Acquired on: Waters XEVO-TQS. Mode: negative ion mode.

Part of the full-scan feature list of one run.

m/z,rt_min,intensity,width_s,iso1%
311.440,4.28,1.5e6,33,-
311.120,4.28,1.3e6,61,-
296.777,4.28,1.2e6,24,-
338.909,4.28,1.1e6,10,-
127.085,4.28,1.1e6,12,-
339.037,4.28,1.0e6,20,-
338.845,4.28,7.7e5,16,-
255.221,4.32,1.0e6,14,-
283.395,4.32,1.0e6,24,-
123.563,4.32,9.8e5,29,-
233.066,4.32,8.8e5,20,-
148.090,4.32,8.7e5,10,-
310.800,4.35,1.2e6,22,-
310.736,4.35,1.1e6,27,-
283.203,4.35,1.0e6,12,-
136.179,4.38,1.8e6,18,-
132.849,4.38,9.0e5,18,-
339.421,4.42,1.5e6,12,-
126.509,4.42,1.4e6,35,-
172.680,4.42,1.3e6,20,-
228.455,4.42,1.1e6,18,-
113.061,4.42,9.4e5,18,-
218.850,4.42,8.9e5,14,-
227.751,4.45,3.6e6,20,-
147.322,4.45,1.8e6,35,-
213.023,4.45,9.1e5,24,-
148.218,4.45,9.0e5,22,-
61.186,4.49,1.4e6,47,-
60.994,4.49,1.4e6,8,-
219.170,4.49,1.0e6,20,-
172.552,4.49,6.4e5,18,-
224.805,4.52,1.8e6,14,-
135.474,4.52,1.6e6,22,-
62.339,4.52,1.3e6,37,-
96.922,4.52,1.2e6,24,-
313.169,4.52,1.1e6,12,-
147.770,4.52,1.0e6,12,-
172.937,4.52,8.4e5,16,-
338.717,4.55,8.5e5,16,-
262.585,4.59,2.6e6,14,-
339.229,4.59,1.8e6,14,-
339.165,4.59,1.4e6,73,-
94.809,4.62,2.0e6,128,-
123.819,4.62,8.3e5,24,-
310.800,4.66,2.1e6,10,-
147.386,4.66,1.1e6,35,-
206.876,4.66,1.1e6,16,-
296.906,4.66,1.0e6,10,-
292.872,4.69,9.1e6,6,-
292.744,4.69,7.7e6,6,-
293.512,4.69,4.7e6,6,-
235.691,4.69,4.4e6,8,-
297.034,4.69,2.0e6,16,-
132.465,4.69,1.2e6,24,-
254.965,4.69,8.1e5,16,-
148.154,4.72,1.7e6,22,-
135.026,4.72,1.7e6,18,-
190.675,4.72,1.3e6,31,-
212.575,4.72,1.0e6,24,-
233.002,4.72,7.9e5,12,-
228.903,4.76,1.6e6,27,-
178.636,4.76,9.2e5,20,-
94.745,4.79,2.3e6,14,-
311.312,4.79,1.6e6,20,-
212.703,4.79,1.4e6,45,-
325.527,4.79,1.3e6,18,-
234.602,4.79,1.0e6,18,-
227.943,4.83,3.1e6,10,-
61.122,4.83,2.8e6,16,-
191.059,4.83,8.1e5,18,-
313.874,4.83,7.9e5,22,-
94.681,4.86,2.1e6,24,-
61.058,4.86,1.7e6,35,-
219.042,4.86,1.4e6,47,-
232.874,4.86,1.2e6,20,-
134.578,4.89,1.7e6,27,-
297.290,4.89,1.6e6,14,-
256.886,4.89,1.4e6,24,-
325.591,4.89,1.0e6,14,-
215.840,4.93,1.5e6,24,-
283.075,4.93,1.3e6,10,-
224.421,4.96,2.1e6,14,-
228.327,4.96,1.8e6,59,-
227.495,4.96,1.8e6,31,-
255.221,4.96,1.5e6,20,-
226.534,4.96,1.5e6,27,-
272.830,4.96,7.4e5,12,-
227.623,5.00,2.3e6,16,-
225.125,5.00,1.4e6,12,-
269.052,5.00,1.1e6,12,-
236.908,5.00,8.4e5,20,-
310.736,5.03,2.1e6,29,-
60.802,5.03,1.6e6,24,-
296.713,5.03,1.2e6,12,-
227.175,5.03,9.1e5,20,-
296.970,5.06,1.7e6,29,-
339.037,5.06,1.5e6,24,-
218.850,5.06,1.5e6,22,-
226.790,5.10,2.7e6,12,-
162.691,5.10,1.9e6,14,-
60.738,5.10,1.2e6,27,-
233.130,5.13,1.8e6,14,-
283.331,5.13,1.7e6,27,-
296.777,5.13,1.4e6,35,-
95.257,5.13,1.4e6,59,-
60.610,5.13,8.9e5,14,-
227.559,5.17,2.9e6,51,-
324.630,5.17,1.3e6,35,-
339.293,5.17,1.2e6,12,-
134.386,5.20,1.7e6,33,-
190.931,5.20,1.4e6,16,-
338.973,5.20,1.2e6,22,-
228.071,5.23,2.7e6,94,-
316.755,5.23,1.6e6,20,-
213.023,5.23,1.5e6,22,-
190.675,5.23,1.4e6,29,-
61.507,5.27,5.7e6,108,-
228.007,5.27,2.2e6,22,-
178.828,5.27,1.8e6,12,-
340.766,5.27,1.3e6,16,-
213.087,5.30,2.0e6,53,-
318.996,5.30,1.8e6,29,-
310.928,5.30,1.5e6,55,-
229.096,5.30,1.4e6,12,-
318.740,5.30,1.0e6,10,-
212.767,5.34,1.4e6,59,-
254.965,5.37,1.9e6,29,-
136.371,5.37,1.7e6,18,-
136.691,5.37,1.7e6,29,-
134.322,5.37,1.5e6,20,-
212.639,5.37,1.2e6,16,-
212.959,5.40,1.9e6,57,-
228.967,5.40,1.9e6,51,-
228.903,5.40,1.6e6,18,-
318.804,5.40,1.4e6,16,-
136.755,5.40,1.1e6,27,-
293.000,5.44,2.1e6,24,-
228.647,5.44,2.0e6,45,-
126.509,5.44,2.0e6,67,-
136.435,5.44,1.3e6,14,-
339.101,5.44,1.2e6,22,-
291.335,5.47,6.8e6,8,-
291.079,5.47,6.4e6,8,-
291.015,5.47,6.1e6,12,-
290.887,5.47,5.8e6,10,-
290.823,5.47,5.4e6,10,-
291.207,5.47,5.3e6,12,-
290.951,5.47,5.1e6,10,-
290.759,5.47,4.6e6,14,-
291.271,5.47,4.5e6,12,-
291.399,5.47,4.4e6,14,-
290.695,5.47,3.6e6,10,-
95.001,5.47,3.3e6,14,-
280.962,5.47,2.8e6,10,-
291.463,5.47,2.5e6,14,-
146.361,5.47,2.4e6,22,-
291.527,5.47,2.3e6,12,-
132.529,5.47,1.9e6,39,-
136.627,5.47,1.2e6,27,-
292.808,5.47,1.2e6,12,-
147.962,5.47,1.1e6,12,-
136.819,5.47,1.1e6,10,-
179.212,5.47,8.5e5,18,-
291.143,5.51,7.4e6,10,-
280.706,5.51,2.7e6,12,-
135.410,5.51,2.4e6,43,-
290.630,5.51,2.2e6,10,-
311.120,5.51,2.1e6,51,-
281.026,5.51,1.9e6,12,-
247.857,5.51,1.2e6,20,-
60.994,5.51,8.9e5,24,-
136.307,5.54,1.6e6,51,-
269.116,5.54,1.4e6,8,-
162.435,5.54,1.4e6,18,-
213.215,5.54,9.6e5,16,-
228.135,5.57,3.1e6,8,-
283.331,5.57,1.4e6,20,-
339.037,5.57,1.1e6,20,-
270.269,5.61,2.9e6,12,-
254.901,5.61,1.9e6,14,-
270.397,5.61,1.3e6,12,-
270.141,5.61,1.2e6,10,-
119.721,5.64,1.5e6,18,-
61.635,5.68,9.3e6,94,-
147.194,5.68,4.5e6,41,-
305.165,5.68,2.3e6,10,-
305.101,5.68,1.8e6,8,-
226.406,5.68,1.6e6,47,-
119.593,5.68,1.6e6,20,-
325.527,5.68,1.3e6,22,-
163.203,5.68,1.2e6,12,-
294.792,5.71,9.3e6,10,-
294.664,5.71,8.7e6,12,-
294.729,5.71,8.5e6,12,-
295.497,5.71,8.0e6,8,-
294.600,5.71,4.8e6,18,-
295.561,5.71,4.7e6,8,-
295.625,5.71,3.2e6,10,-
295.945,5.71,3.2e6,6,-
295.689,5.71,3.1e6,10,-
304.909,5.71,3.0e6,8,-
295.817,5.71,2.6e6,8,-
304.973,5.71,2.3e6,10,-
296.137,5.71,2.2e6,10,-
305.037,5.71,2.1e6,10,-
255.093,5.71,1.1e6,10,-
313.874,5.71,1.0e6,14,-
316.883,5.74,3.6e6,53,-
317.011,5.74,2.8e6,12,-
316.819,5.74,2.7e6,71,-
296.265,5.74,2.6e6,10,-
296.393,5.74,1.9e6,8,-
62.339,5.74,1.8e6,77,-
325.591,5.74,1.6e6,12,-
269.180,5.74,1.5e6,12,-
62.211,5.78,7.7e6,84,-
126.829,5.78,2.5e6,57,-
120.169,5.78,1.7e6,35,-
136.755,5.78,1.6e6,16,-
215.776,5.78,1.4e6,27,-
318.996,5.78,1.4e6,12,-
135.987,5.81,4.8e6,73,-
119.913,5.81,2.1e6,53,-
228.327,5.81,1.7e6,39,-
158.016,5.81,1.3e6,16,-
283.139,5.85,5.7e6,12,-
126.765,5.85,2.5e6,55,-
316.499,5.85,2.1e6,61,-
419.007,5.85,1.9e6,18,-
119.657,5.85,1.5e6,43,-
61.571,5.88,7.5e6,94,-
283.075,5.88,5.9e6,14,-
283.011,5.88,5.3e6,18,-
283.395,5.88,5.0e6,12,-
282.819,5.88,4.8e6,12,-
282.947,5.88,4.6e6,12,-
282.883,5.88,4.3e6,14,-
283.331,5.88,4.1e6,8,-
282.755,5.88,3.2e6,10,-
282.691,5.88,3.0e6,12,-
255.221,5.88,2.1e6,27,-
120.105,5.88,1.8e6,24,-
119.977,5.88,1.6e6,18,-
229.032,5.88,1.5e6,45,-
127.213,5.88,1.3e6,18,-
318.804,5.88,1.1e6,22,-
283.203,5.91,5.8e6,12,-
136.051,5.91,5.0e6,10,-
136.179,5.91,3.8e6,61,-
135.795,5.91,3.6e6,73,-
283.459,5.91,3.2e6,33,-
327.000,5.91,2.1e6,16,-
147.322,5.91,2.0e6,22,-
327.256,5.91,1.6e6,10,-
119.849,5.91,1.4e6,45,-
61.443,5.95,3.9e6,90,-
308.623,5.95,3.0e6,14,-
309.584,5.95,2.9e6,18,-
227.559,5.95,2.5e6,10,-
310.288,5.95,1.6e6,12,-
148.794,5.95,1.5e6,14,-
136.435,5.95,1.3e6,22,-
308.943,5.98,7.7e6,18,-
309.327,5.98,7.4e6,14,-
308.687,5.98,6.4e6,16,-
308.815,5.98,6.1e6,14,-
135.859,5.98,4.8e6,65,-
135.474,5.98,3.4e6,61,-
212.959,5.98,3.2e6,53,-
126.637,5.98,2.9e6,49,-
126.445,5.98,2.2e6,16,-
227.943,5.98,1.8e6,14,-
228.903,5.98,1.1e6,18,-
62.147,6.02,9.2e6,110,-
309.007,6.02,8.3e6,14,-
309.199,6.02,7.9e6,14,-
309.391,6.02,7.5e6,16,-
309.263,6.02,7.3e6,16,-
308.751,6.02,7.1e6,14,-
309.455,6.02,7.0e6,14,-
308.879,6.02,6.8e6,18,-
316.627,6.02,3.9e6,41,-
309.519,6.02,3.7e6,14,-
212.895,6.02,3.0e6,55,-
309.968,6.02,2.4e6,14,-
310.352,6.02,2.2e6,16,-
146.361,6.02,2.0e6,33,-
213.151,6.02,2.0e6,33,-
127.021,6.02,1.9e6,86,-
228.263,6.02,1.8e6,16,-
299.659,6.05,9.2e6,10,-
62.083,6.05,9.0e6,124,-
300.171,6.05,4.8e6,8,-
299.851,6.05,4.4e6,10,-
364.904,6.05,3.3e6,10,-
365.224,6.05,2.7e6,10,-
310.224,6.05,2.5e6,12,-
339.165,6.05,2.1e6,18,-
382.000,6.08,9.2e6,8,-
382.128,6.08,7.7e6,8,-
299.595,6.08,7.2e6,10,-
382.064,6.08,7.1e6,10,-
382.256,6.08,7.1e6,8,-
381.936,6.08,6.8e6,8,-
381.872,6.08,6.8e6,10,-
381.808,6.08,6.7e6,12,-
382.192,6.08,6.7e6,12,-
62.275,6.08,6.1e6,20,-
382.384,6.08,5.7e6,10,-
300.235,6.08,5.3e6,10,-
381.680,6.08,5.2e6,10,-
382.448,6.08,4.8e6,10,-
382.320,6.08,4.6e6,8,-
300.107,6.08,4.1e6,10,-
365.289,6.08,3.8e6,8,-
382.512,6.08,3.5e6,8,-
365.032,6.08,3.3e6,10,-
365.161,6.08,3.3e6,10,-
381.616,6.08,3.0e6,10,-
135.539,6.08,2.9e6,12,-
364.968,6.08,2.2e6,8,-
364.712,6.08,1.6e6,8,-
212.639,6.08,1.5e6,10,-
381.744,6.12,6.1e6,10,-
123.883,6.12,2.4e6,12,-
126.893,6.12,2.3e6,37,-
213.215,6.12,2.2e6,10,-
148.987,6.12,1.9e6,20,-
383.152,6.12,1.9e6,10,-
127.149,6.12,1.9e6,29,-
126.573,6.12,1.7e6,47,-
225.189,6.12,1.6e6,14,-
212.511,6.12,1.4e6,20,-
148.538,6.12,1.3e6,12,-
322.710,6.15,9.3e6,14,-
323.542,6.15,5.4e6,12,-
135.667,6.15,4.6e6,33,-
324.438,6.15,4.1e6,14,-
323.670,6.15,2.9e6,12,-
323.990,6.15,2.7e6,14,-
323.734,6.15,2.3e6,12,-
316.435,6.15,2.1e6,55,-
123.691,6.15,1.2e6,16,-
61.699,6.19,9.7e6,71,-
396.086,6.19,5.5e6,18,-
396.150,6.19,5.4e6,16,-
395.765,6.19,4.8e6,16,-
395.701,6.19,4.3e6,20,-
324.118,6.19,3.0e6,10,-
395.637,6.19,2.8e6,16,-
136.307,6.19,2.2e6,29,-
61.379,6.19,1.8e6,29,-
148.730,6.19,1.7e6,29,-
323.478,6.22,8.9e6,14,-
396.278,6.22,7.3e6,8,-
396.022,6.22,7.1e6,18,-
396.214,6.22,6.7e6,16,-
395.958,6.22,6.5e6,10,-
396.342,6.22,6.1e6,14,-
395.893,6.22,5.9e6,16,-
396.406,6.22,5.6e6,16,-
147.258,6.22,4.9e6,18,-
322.646,6.22,4.7e6,14,-
396.534,6.22,3.9e6,16,-
396.470,6.22,3.4e6,16,-
126.957,6.22,3.3e6,35,-
316.563,6.22,2.9e6,27,-
136.371,6.22,2.8e6,14,-
324.054,6.22,2.7e6,8,-
317.075,6.22,2.3e6,16,-
127.085,6.22,2.2e6,39,-
136.563,6.22,2.1e6,14,-
396.598,6.22,2.0e6,14,-
322.774,6.25,8.2e6,14,-
646.031,6.25,7.9e6,8,-
646.287,6.25,7.7e6,10,-
183.118,6.25,6.8e6,27,-
183.246,6.25,4.4e6,16,-
183.311,6.25,3.5e6,18,-
379.439,6.25,3.4e6,12,-
647.055,6.25,3.3e6,8,-
314.578,6.25,2.9e6,12,-
350.946,6.25,2.4e6,10,-
212.703,6.25,1.8e6,41,-
316.307,6.25,1.7e6,18,-
148.602,6.25,1.4e6,22,-
645.647,6.29,9.5e6,10,-
314.322,6.29,9.4e6,8,-
314.386,6.29,8.5e6,8,-
645.775,6.29,7.7e6,8,-
646.351,6.29,7.3e6,10,-
646.479,6.29,6.7e6,10,-
646.095,6.29,6.5e6,8,-
646.415,6.29,6.2e6,8,-
314.514,6.29,6.1e6,8,-
646.607,6.29,6.0e6,10,-
379.311,6.29,4.7e6,12,-
379.118,6.29,4.6e6,16,-
378.862,6.29,4.4e6,12,-
379.247,6.29,4.2e6,12,-
